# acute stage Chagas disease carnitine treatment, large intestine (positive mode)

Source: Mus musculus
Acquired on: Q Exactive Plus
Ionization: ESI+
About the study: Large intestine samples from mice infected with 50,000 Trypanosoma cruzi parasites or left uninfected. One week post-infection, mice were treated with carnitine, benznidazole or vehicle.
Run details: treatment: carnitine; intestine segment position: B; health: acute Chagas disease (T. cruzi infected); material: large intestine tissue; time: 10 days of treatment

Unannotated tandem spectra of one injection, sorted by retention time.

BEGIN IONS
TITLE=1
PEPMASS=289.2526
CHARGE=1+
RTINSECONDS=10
55.055 35
57.071 45
67.055 77
69.070 51
71.086 31
79.055 49
81.070 100
83.086 28
91.055 51
93.070 69
95.086 99
105.070 97
107.086 46
109.101 45
117.070 26
119.086 47
121.101 52
131.085 36
133.101 43
135.117 41
145.101 25
147.116 26
161.132 23
175.148 23
271.242 35
287.237 29
287.273 57
289.251 54
END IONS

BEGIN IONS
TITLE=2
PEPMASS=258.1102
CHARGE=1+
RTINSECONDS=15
60.081 7
71.073 2
86.097 16
98.984 3
104.107 100
105.110 4
125.000 20
184.073 9
258.110 25
END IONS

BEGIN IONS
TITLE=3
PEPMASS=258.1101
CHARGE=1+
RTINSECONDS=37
56.050 1
57.070 2
60.081 10
70.066 8
71.073 2
72.081 3
84.045 3
84.081 10
86.097 23
88.040 1
98.984 4
100.076 2
104.107 100
105.110 4
110.072 1
116.071 2
125.000 22
128.071 1
129.102 2
132.102 2
172.075 2
184.073 9
198.112 2
199.054 2
200.070 4
214.144 1
256.263 6
258.109 24
END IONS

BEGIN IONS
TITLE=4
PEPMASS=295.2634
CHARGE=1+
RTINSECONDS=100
55.055 56
57.071 35
67.055 60
69.070 100
70.066 26
79.055 26
81.070 98
83.086 61
84.045 24
84.081 29
86.097 29
91.055 20
93.070 43
95.086 87
97.101 52
105.070 20
107.086 33
109.101 44
111.117 22
119.086 18
120.081 33
121.101 38
133.101 21
135.117 26
149.132 22
245.226 45
247.242 21
263.236 45
END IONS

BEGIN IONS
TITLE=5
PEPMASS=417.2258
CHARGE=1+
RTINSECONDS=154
55.055 6
58.066 7
60.081 5
67.055 10
69.070 7
70.066 11
79.055 8
81.070 11
84.081 9
86.097 9
91.055 8
93.070 10
95.086 9
105.070 10
107.086 9
109.101 6
119.085 7
121.101 6
124.039 6
131.085 5
133.101 5
137.046 6
145.101 6
167.070 5
341.210 5
399.214 9
415.207 5
417.225 100
END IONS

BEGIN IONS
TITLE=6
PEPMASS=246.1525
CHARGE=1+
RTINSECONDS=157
55.055 21
57.071 11
58.996 34
67.055 25
69.070 30
76.022 15
79.055 8
81.070 36
83.086 16
85.029 18
86.990 14
87.027 24
91.055 9
93.070 7
95.086 8
101.042 10
105.001 8
105.070 8
107.086 6
119.085 8
131.086 7
142.159 47
200.146 19
226.180 11
227.182 6
229.125 51
230.128 7
246.151 100
END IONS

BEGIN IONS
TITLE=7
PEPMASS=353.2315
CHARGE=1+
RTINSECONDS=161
55.055 16
67.055 15
69.070 8
79.055 13
81.070 26
91.055 15
93.070 21
95.086 20
101.060 12
105.070 25
107.086 18
109.101 8
117.070 9
119.086 19
121.101 10
131.086 15
133.101 17
143.085 10
145.101 19
147.117 11
157.101 13
159.117 19
185.132 9
199.148 9
213.164 9
317.209 9
337.252 8
353.228 100
END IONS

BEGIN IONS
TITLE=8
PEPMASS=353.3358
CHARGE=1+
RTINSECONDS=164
57.034 2
57.071 2
85.029 100
86.032 4
95.086 1
153.158 2
183.174 1
285.205 4
353.335 44
END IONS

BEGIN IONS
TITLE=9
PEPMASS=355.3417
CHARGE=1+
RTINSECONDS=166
57.034 2
57.071 2
67.055 1
71.086 1
85.029 100
86.032 10
95.086 2
109.101 1
153.158 3
183.174 2
285.205 7
286.209 2
353.335 54
355.341 3
END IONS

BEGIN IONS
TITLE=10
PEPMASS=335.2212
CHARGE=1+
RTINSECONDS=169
55.055 38
67.055 59
69.070 44
71.086 28
79.055 59
81.070 75
83.086 19
91.054 58
93.070 51
95.050 25
95.086 44
105.070 46
107.086 26
109.065 22
117.070 26
119.086 34
121.065 21
129.070 20
131.085 34
133.065 21
133.101 20
143.085 22
185.096 30
233.153 19
281.190 22
299.200 45
317.211 75
335.220 100
END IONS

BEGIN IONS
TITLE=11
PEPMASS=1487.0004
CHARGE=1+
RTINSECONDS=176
104.107 69
105.110 2
125.000 22
184.073 100
185.077 3
258.110 1
313.273 2
478.328 5
496.339 60
497.342 11
510.354 1
599.438 4
991.670 36
992.673 14
993.675 2
END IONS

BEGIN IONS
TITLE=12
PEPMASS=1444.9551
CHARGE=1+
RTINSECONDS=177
104.107 74
105.110 4
125.000 21
184.073 100
185.077 4
313.273 3
339.289 2
438.297 1
459.247 2
478.329 6
479.334 1
480.307 1
496.339 66
497.342 14
498.345 1
510.356 2
518.322 4
522.354 4
523.358 2
524.360 1
544.337 2
546.354 1
568.335 2
570.352 2
599.438 3
991.670 36
992.672 17
993.680 3
END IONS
